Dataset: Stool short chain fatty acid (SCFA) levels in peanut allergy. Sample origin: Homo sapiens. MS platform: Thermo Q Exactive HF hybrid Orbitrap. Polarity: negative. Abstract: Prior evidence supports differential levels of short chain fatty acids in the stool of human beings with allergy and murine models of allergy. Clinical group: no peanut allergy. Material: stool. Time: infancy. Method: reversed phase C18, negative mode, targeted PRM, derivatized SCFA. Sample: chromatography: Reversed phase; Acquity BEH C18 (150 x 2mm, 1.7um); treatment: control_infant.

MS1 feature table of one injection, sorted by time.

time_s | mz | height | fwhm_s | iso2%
477 | 199.921 | 1.5e4 | 66 | -
477 | 235.990 | 9.0e3 | 5 | -
477 | 157.871 | 7.4e3 | 4 | -
477 | 181.016 | 5.1e3 | 4 | -
477 | 242.034 | 4.9e3 | 4 | -
477 | 332.932 | 4.2e3 | 10 | -
477 | 285.927 | 3.7e3 | 7 | -
477 | 223.091 | 1.1e4 | 3 | -
477 | 322.068 | 9.8e3 | 3 | -
477 | 174.997 | 6.6e3 | 4 | -
477 | 298.156 | 5.5e3 | 31 | -
477 | 180.812 | 3.7e3 | 16 | -
478 | 173.996 | 1.1e4 | 3 | -
478 | 184.024 | 9.3e3 | 3 | -
478 | 368.074 | 7.0e3 | 3 | -
478 | 436.061 | 4.4e3 | 2 | -
478 | 266.115 | 8.8e3 | 3 | -
478 | 206.007 | 7.6e3 | 3 | -
478 | 388.879 | 4.3e3 | 5 | -
478 | 393.850 | 3.6e3 | 4 | -
479 | 257.919 | 8.1e3 | 45 | -
479 | 463.896 | 3.7e3 | 3 | -
479 | 334.066 | 5.2e3 | 3 | -
479 | 369.906 | 7.1e3 | 64 | -
479 | 176.883 | 5.2e3 | 55 | -
479 | 196.943 | 3.8e3 | 4 | -
480 | 365.889 | 6.5e3 | 9 | -
480 | 161.893 | 3.7e3 | 8 | -
480 | 262.851 | 3.7e3 | 5 | -
480 | 255.822 | 3.6e3 | 3 | -
480 | 355.893 | 3.8e3 | 5 | -
481 | 185.081 | 1.0e4 | 4 | -
481 | 196.921 | 9.5e3 | 66 | -
481 | 324.882 | 4.1e3 | 18 | -
481 | 355.159 | 5.2e3 | 4 | -
481 | 299.096 | 4.9e3 | 5 | -
481 | 300.919 | 4.0e3 | 3 | -
481 | 323.079 | 7.7e3 | 2 | -
481 | 219.950 | 4.4e3 | 12 | -
481 | 365.140 | 3.7e3 | 6 | -
481 | 342.948 | 3.6e3 | 6 | -
482 | 288.620 | 1.0e4 | 6 | -
482 | 404.092 | 8.4e3 | 2 | -
482 | 326.188 | 7.5e3 | 19 | -
482 | 440.889 | 7.4e3 | 30 | -
482 | 444.891 | 4.3e3 | 7 | -
482 | 162.030 | 4.2e3 | 1 | -
482 | 229.132 | 2.1e4 | 3 | -
482 | 261.851 | 1.8e4 | 64 | -
482 | 339.200 | 9.9e3 | 19 | -
482 | 296.890 | 7.8e3 | 65 | -
482 | 157.872 | 7.5e3 | 5 | -
482 | 181.016 | 5.0e3 | 3 | -
482 | 414.092 | 4.0e3 | 2 | -
482 | 429.860 | 7.2e3 | 66 | -
482 | 174.997 | 6.2e3 | 3 | -
482 | 387.876 | 5.2e3 | 64 | -
483 | 325.862 | 9.5e3 | 66 | -
483 | 323.909 | 6.5e3 | 1 | -
483 | 174.914 | 7.3e3 | 13 | -
484 | 427.988 | 1.7e4 | 5 | -
484 | 362.941 | 2.0e4 | 3 | -
484 | 232.763 | 1.8e4 | 3 | -
484 | 368.890 | 1.6e4 | 136 | -
484 | 436.022 | 2.1e4 | 5 | -
484 | 327.001 | 1.9e4 | 2 | -
485 | 325.032 | 2.1e4 | 4 | -
485 | 349.972 | 2.1e4 | 4 | -
485 | 402.012 | 1.9e4 | 4 | -
485 | 320.891 | 1.6e4 | 8 | -
485 | 361.082 | 1.6e4 | 3 | -
485 | 313.123 | 2.2e4 | 3 | -
485 | 198.922 | 2.2e4 | 4 | -
485 | 355.065 | 1.6e4 | 3 | -
485 | 196.946 | 1.6e4 | 13 | -
485 | 357.186 | 2.3e4 | 4 | -
485 | 152.045 | 1.4e4 | 4 | -
486 | 338.094 | 2.2e4 | 5 | -
486 | 260.078 | 2.1e4 | 4 | -
486 | 272.899 | 1.8e4 | 13 | -
486 | 220.913 | 2.1e4 | 1 | -
486 | 375.878 | 1.9e4 | 3 | -
486 | 343.159 | 1.5e4 | 2 | -
487 | 443.865 | 1.9e4 | 3 | -
487 | 154.995 | 1.8e4 | 2 | -
487 | 288.620 | 2.0e4 | 4 | -
487 | 154.927 | 1.9e4 | 6 | -
487 | 197.940 | 1.1e4 | 5 | -
487 | 246.886 | 1.3e4 | 4 | -
487 | 170.985 | 9.3e3 | 4 | -
487 | 230.900 | 6.1e3 | 2 | -
488 | 226.997 | 1.3e4 | 4 | -
488 | 301.918 | 1.1e4 | 4 | -
488 | 226.927 | 1.1e4 | 3 | -
488 | 267.909 | 1.1e4 | 2 | -
488 | 182.988 | 1.0e4 | 4 | -
488 | 325.862 | 9.4e3 | 3 | -
488 | 224.921 | 7.4e3 | 2 | -
488 | 189.920 | 6.9e3 | 2 | -
488 | 393.850 | 4.8e3 | 2 | -
488 | 265.910 | 2.0e4 | 4 | -
488 | 343.867 | 1.0e4 | 4 | -
488 | 261.851 | 1.8e4 | 4 | -
488 | 241.892 | 1.5e4 | 4 | -
488 | 229.874 | 9.9e3 | 3 | -
488 | 217.865 | 9.4e3 | 2 | -
488 | 233.946 | 7.7e3 | 2 | -
488 | 319.105 | 7.7e3 | 2 | -
488 | 181.946 | 5.5e3 | 2 | -
488 | 265.031 | 5.4e3 | 1 | -
488 | 395.909 | 5.2e3 | 2 | -
489 | 247.923 | 1.1e4 | 4 | -
489 | 172.097 | 9.8e3 | 3 | -
489 | 265.890 | 9.6e3 | 3 | -
489 | 297.901 | 8.9e3 | 3 | -
489 | 250.145 | 7.6e3 | 2 | -
489 | 286.912 | 7.3e3 | 2 | -
489 | 214.107 | 6.5e3 | 2 | -
489 | 265.851 | 6.2e3 | 2 | -
489 | 205.839 | 6.2e3 | 1 | -
489 | 314.874 | 5.6e3 | 1 | -
489 | 438.874 | 3.9e3 | 1 | -
489 | 282.954 | 9.0e3 | 3 | -
489 | 411.855 | 6.3e3 | 1 | -
489 | 221.903 | 5.9e3 | 1 | -
489 | 237.897 | 5.6e3 | 2 | -
489 | 288.937 | 5.1e3 | 2 | -
489 | 155.931 | 3.9e3 | 2 | -
489 | 343.125 | 1.5e4 | 3 | -
489 | 327.974 | 1.4e4 | 4 | -
489 | 252.012 | 1.2e4 | 3 | -
489 | 235.991 | 1.1e4 | 2 | -
489 | 252.997 | 9.6e3 | 2 | -
489 | 386.863 | 5.1e3 | 2 | -
489 | 163.896 | 4.7e3 | 2 | -
489 | 234.761 | 1.2e4 | 3 | -
489 | 185.915 | 1.1e4 | 5 | -
489 | 368.053 | 7.0e3 | 2 | -
489 | 488.829 | 6.5e3 | 3 | -
490 | 283.913 | 1.3e4 | 3 | -
490 | 188.907 | 5.3e3 | 2 | -
490 | 266.924 | 1.5e4 | 1 | -
490 | 300.932 | 1.3e4 | 5 | -
490 | 265.109 | 1.1e4 | 2 | -
490 | 287.906 | 9.8e3 | 3 | -
490 | 227.981 | 8.2e3 | 1 | -
490 | 187.941 | 8.0e3 | 3 | -
490 | 359.871 | 7.3e3 | 3 | -
490 | 337.889 | 7.0e3 | 1 | -
490 | 252.916 | 2.2e4 | 6 | -
490 | 154.918 | 1.2e4 | 4 | -
490 | 181.016 | 6.0e3 | 2 | -
490 | 349.972 | 2.0e4 | 4 | -
490 | 232.763 | 1.8e4 | 5 | -
490 | 165.018 | 1.2e4 | 3 | -
490 | 156.066 | 8.2e3 | 4 | -
491 | 334.025 | 2.3e4 | 5 | -
491 | 362.941 | 2.0e4 | 5 | -
491 | 420.012 | 1.6e4 | 4 | -
491 | 368.034 | 2.1e4 | 3 | -
491 | 395.020 | 2.1e4 | 5 | -
491 | 332.922 | 1.9e4 | 9 | -
491 | 253.955 | 1.6e4 | 4 | -
491 | 215.868 | 1.5e4 | 9 | -
491 | 402.012 | 9.2e3 | 2 | -
491 | 232.935 | 2.1e4 | 35 | -
491 | 327.001 | 2.0e4 | 5 | -
491 | 442.894 | 1.8e4 | 3 | -
491 | 368.890 | 1.7e4 | 4 | -
491 | 357.186 | 1.7e4 | 4 | -
491 | 272.110 | 1.3e4 | 3 | -
491 | 394.891 | 1.3e4 | 4 | -
492 | 361.998 | 2.3e4 | 3 | -
492 | 264.078 | 2.0e4 | 4 | -
492 | 427.988 | 1.9e4 | 4 | -
492 | 196.946 | 1.8e4 | 8 | -
492 | 173.081 | 1.8e4 | 2 | -
492 | 326.904 | 1.6e4 | 22 | -
492 | 171.065 | 1.4e4 | 19 | -
492 | 159.065 | 9.6e3 | 5 | -
492 | 313.123 | 2.3e4 | 4 | -
492 | 325.032 | 1.6e4 | 5 | -
492 | 328.036 | 1.4e4 | 4 | -
493 | 301.123 | 2.3e4 | 4 | -
493 | 317.003 | 2.1e4 | 5 | -
493 | 366.035 | 1.7e4 | 5 | -
493 | 361.082 | 1.4e4 | 4 | -
493 | 209.935 | 1.3e4 | 5 | -
493 | 253.955 | 1.9e4 | 62 | -
493 | 208.072 | 1.8e4 | 5 | -
493 | 317.951 | 1.5e4 | 6 | -
493 | 198.922 | 1.4e4 | 62 | -
493 | 471.088 | 1.6e4 | 3 | -
493 | 403.878 | 1.4e4 | 3 | -
493 | 199.058 | 1.3e4 | 42 | -
493 | 196.941 | 1.1e4 | 22 | -
493 | 436.022 | 2.3e4 | 5 | -
493 | 337.079 | 1.3e4 | 3 | -
494 | 224.213 | 1.7e4 | 2 | -
495 | 300.902 | 2.0e4 | 62 | -
495 | 424.818 | 7.5e3 | 20 | -
495 | 199.899 | 1.4e4 | 5 | -
495 | 226.997 | 1.4e4 | 25 | -
495 | 230.766 | 1.3e4 | 4 | -
495 | 288.900 | 1.0e4 | 25 | -
495 | 226.918 | 1.0e4 | 9 | -
495 | 154.918 | 9.5e3 | 27 | -
495 | 150.982 | 8.9e3 | 16 | -
495 | 376.904 | 8.9e3 | 10 | -
495 | 229.874 | 8.9e3 | 59 | -
495 | 154.973 | 8.6e3 | 2 | -
495 | 216.937 | 8.0e3 | 53 | -
495 | 356.079 | 8.0e3 | 3 | -
495 | 199.936 | 7.2e3 | 12 | -
495 | 321.985 | 5.2e3 | 2 | -
495 | 330.899 | 1.6e4 | 62 | -
495 | 157.050 | 1.2e4 | 2 | -
495 | 255.922 | 8.2e3 | 3 | -
495 | 153.932 | 8.1e3 | 32 | -
495 | 475.268 | 8.1e3 | 2 | -
495 | 200.919 | 8.1e3 | 60 | -
495 | 172.097 | 7.8e3 | 60 | -
495 | 154.990 | 7.4e3 | 7 | -
495 | 427.858 | 6.8e3 | 8 | -
495 | 180.929 | 5.7e3 | 13 | -
495 | 180.899 | 9.8e3 | 44 | -
495 | 235.990 | 9.4e3 | 2 | -
495 | 226.927 | 8.6e3 | 35 | -
495 | 334.911 | 7.8e3 | 11 | -
495 | 488.829 | 7.3e3 | 27 | -
496 | 361.872 | 1.5e4 | 61 | -
496 | 196.946 | 1.5e4 | 2 | -
496 | 399.920 | 1.1e4 | 60 | -
496 | 462.879 | 6.4e3 | 9 | -
496 | 304.918 | 6.2e3 | 3 | -
496 | 195.060 | 3.9e3 | 14 | -
496 | 182.988 | 7.9e3 | 32 | -
496 | 174.996 | 6.5e3 | 2 | -
496 | 181.946 | 5.7e3 | 27 | -
496 | 150.946 | 5.3e3 | 25 | -
496 | 181.016 | 4.9e3 | 2 | -
496 | 185.042 | 4.1e3 | 25 | -
496 | 358.141 | 4.0e3 | 12 | -
496 | 327.974 | 1.6e4 | 61 | -
496 | 162.019 | 8.9e3 | 1 | -
496 | 323.900 | 5.0e3 | 4 | -
496 | 307.856 | 4.9e3 | 55 | -
496 | 185.006 | 4.2e3 | 26 | -
496 | 294.915 | 5.2e3 | 4 | -
496 | 151.039 | 5.2e3 | 25 | -
496 | 154.932 | 5.0e3 | 11 | -
496 | 155.931 | 3.8e3 | 3 | -
497 | 235.862 | 9.3e3 | 7 | -
497 | 309.880 | 7.8e3 | 24 | -
497 | 174.914 | 7.5e3 | 13 | -
497 | 184.889 | 4.1e3 | 22 | -
497 | 309.856 | 1.0e4 | 59 | -
497 | 200.933 | 6.9e3 | 15 | -
497 | 389.085 | 6.1e3 | 3 | -
497 | 180.041 | 5.5e3 | 40 | -
497 | 180.812 | 4.9e3 | 7 | -
497 | 334.881 | 4.0e3 | 3 | -
497 | 226.900 | 3.8e3 | 18 | -
497 | 244.985 | 5.5e3 | 27 | -
498 | 235.991 | 8.9e3 | 2 | -
498 | 181.016 | 4.7e3 | 2 | -
498 | 327.859 | 4.6e3 | 7 | -
498 | 196.946 | 1.3e4 | 15 | -
498 | 174.997 | 6.2e3 | 2 | -
498 | 214.879 | 4.9e3 | 16 | -
498 | 243.124 | 4.3e3 | 11 | -
498 | 311.852 | 3.9e3 | 3 | -
498 | 252.916 | 1.9e4 | 62 | -
498 | 241.892 | 1.4e4 | 60 | -
498 | 288.620 | 1.1e4 | 13 | -
498 | 365.889 | 6.4e3 | 3 | -
498 | 291.865 | 4.1e3 | 3 | -
499 | 362.876 | 1.3e4 | 60 | -
499 | 337.889 | 4.8e3 | 24 | -
499 | 207.878 | 4.6e3 | 41 | -
499 | 181.917 | 4.4e3 | 3 | -
499 | 283.929 | 3.8e3 | 2 | -
499 | 261.920 | 3.7e3 | 3 | -
499 | 255.882 | 3.7e3 | 1 | -
499 | 323.057 | 6.3e3 | 8 | -
499 | 228.160 | 1.6e4 | 4 | -
499 | 159.868 | 4.1e3 | 9 | -
499 | 273.923 | 5.6e3 | 14 | -
499 | 174.997 | 5.3e3 | 2 | -
499 | 297.117 | 3.8e3 | 3 | -
500 | 299.026 | 6.7e3 | 2 | -
500 | 160.915 | 4.0e3 | 49 | -
500 | 157.871 | 7.3e3 | 4 | -
500 | 171.831 | 4.6e3 | 1 | -
500 | 356.888 | 4.2e3 | 58 | -
500 | 252.012 | 1.3e4 | 41 | -
500 | 243.947 | 1.2e4 | 62 | -
500 | 280.094 | 4.0e3 | 3 | -
501 | 301.918 | 1.4e4 | 60 | -
501 | 183.912 | 5.1e3 | 25 | -
501 | 180.923 | 4.2e3 | 10 | -
501 | 321.943 | 5.4e3 | 58 | -
501 | 356.831 | 8.6e3 | 27 | -
501 | 222.983 | 4.2e3 | 2 | -
501 | 174.996 | 6.1e3 | 6 | -
502 | 485.215 | 1.0e4 | 2 | -
502 | 256.073 | 6.9e3 | 11 | -
502 | 321.912 | 3.7e3 | 3 | -
502 | 240.903 | 3.9e3 | 8 | -
503 | 181.016 | 5.2e3 | 7 | -
503 | 379.821 | 4.0e3 | 6 | -
503 | 228.903 | 9.8e3 | 59 | -
503 | 235.990 | 9.2e3 | 7 | -
503 | 199.921 | 1.4e4 | 60 | -
503 | 386.862 | 4.6e3 | 24 | -
503 | 242.875 | 4.6e3 | 4 | -
503 | 318.952 | 3.8e3 | 12 | -
503 | 370.886 | 7.7e3 | 59 | -
503 | 157.871 | 6.3e3 | 6 | -
503 | 257.139 | 6.2e3 | 8 | -
503 | 156.894 | 4.9e3 | 59 | -
503 | 227.128 | 3.8e3 | 10 | -
503 | 389.892 | 3.6e3 | 14 | -
504 | 324.859 | 4.6e3 | 59 | -
504 | 291.865 | 4.0e3 | 10 | -
504 | 458.143 | 3.8e3 | 2 | -
504 | 387.115 | 3.7e3 | 16 | -
504 | 241.882 | 1.4e4 | 61 | -
504 | 174.001 | 4.4e3 | 10 | -
504 | 341.106 | 4.0e3 | 9 | -
504 | 225.915 | 5.4e3 | 59 | -
504 | 207.066 | 4.2e3 | 14 | -
504 | 453.927 | 3.6e3 | 6 | -
505 | 357.138 | 1.7e4 | 21 | -
505 | 385.976 | 1.0e4 | 3 | -
505 | 233.946 | 8.9e3 | 59 | -
505 | 316.198 | 5.0e3 | 2 | -
505 | 183.027 | 4.8e3 | 23 | -
505 | 263.889 | 3.6e3 | 16 | -
505 | 307.891 | 1.1e4 | 61 | -
505 | 162.893 | 8.1e3 | 59 | -
505 | 411.855 | 5.2e3 | 24 | -
505 | 340.079 | 4.2e3 | 2 | -
506 | 259.155 | 5.7e3 | 4 | -
506 | 294.073 | 6.9e3 | 3 | -
507 | 179.034 | 4.4e3 | 22 | -
507 | 286.970 | 3.7e3 | 3 | -
507 | 240.911 | 6.1e3 | 26 | -
507 | 295.882 | 3.9e3 | 15 | -
507 | 235.990 | 8.5e3 | 3 | -
507 | 342.873 | 3.7e3 | 8 | -
508 | 463.122 | 6.9e3 | 3 | -
508 | 174.996 | 6.4e3 | 3 | -
508 | 171.831 | 4.6e3 | 6 | -
508 | 315.833 | 4.1e3 | 2 | -
508 | 345.171 | 4.0e3 | 3 | -
508 | 310.862 | 3.9e3 | 15 | -
508 | 247.924 | 1.3e4 | 60 | -
508 | 411.146 | 4.9e3 | 10 | -
508 | 344.162 | 8.4e3 | 5 | -
508 | 190.888 | 6.9e3 | 24 | -
508 | 238.047 | 6.2e3 | 6 | -
508 | 154.898 | 4.1e3 | 11 | -
508 | 390.874 | 4.3e3 | 14 | -
508 | 492.806 | 4.2e3 | 13 | -
508 | 262.851 | 4.1e3 | 10 | -
509 | 174.926 | 3.7e3 | 18 | -
509 | 390.902 | 3.7e3 | 8 | -
509 | 306.073 | 4.7e3 | 2 | -
509 | 234.052 | 3.8e3 | 2 | -
509 | 329.143 | 5.2e3 | 16 | -
509 | 395.961 | 4.1e3 | 8 | -
510 | 368.086 | 1.7e4 | 3 | -
510 | 396.990 | 5.6e3 | 3 | -
510 | 302.899 | 1.0e4 | 60 | -
510 | 174.996 | 6.4e3 | 8 | -
510 | 171.831 | 5.2e3 | 4 | -
510 | 379.821 | 4.0e3 | 12 | -
510 | 243.124 | 3.7e3 | 10 | -
510 | 235.990 | 9.3e3 | 8 | -
510 | 181.016 | 5.2e3 | 11 | -
510 | 181.937 | 4.2e3 | 25 | -
511 | 284.925 | 4.2e3 | 8 | -
511 | 174.915 | 4.0e3 | 1 | -
511 | 354.896 | 3.8e3 | 4 | -
511 | 322.893 | 3.7e3 | 5 | -
511 | 243.160 | 3.7e3 | 9 | -
511 | 297.901 | 7.1e3 | 26 | -
511 | 157.871 | 6.1e3 | 4 | -
511 | 375.844 | 3.9e3 | 15 | -
511 | 164.895 | 3.6e3 | 13 | -
512 | 276.922 | 3.8e3 | 8 | -
512 | 325.901 | 1.1e4 | 28 | -
512 | 431.132 | 4.1e3 | 2 | -
512 | 313.165 | 3.6e3 | 3 | -
512 | 265.148 | 3.6e3 | 16 | -
513 | 369.906 | 7.4e3 | 60 | -
513 | 180.930 | 4.8e3 | 4 | -
513 | 237.907 | 4.0e3 | 9 | -
513 | 167.836 | 1.3e4 | 23 | -
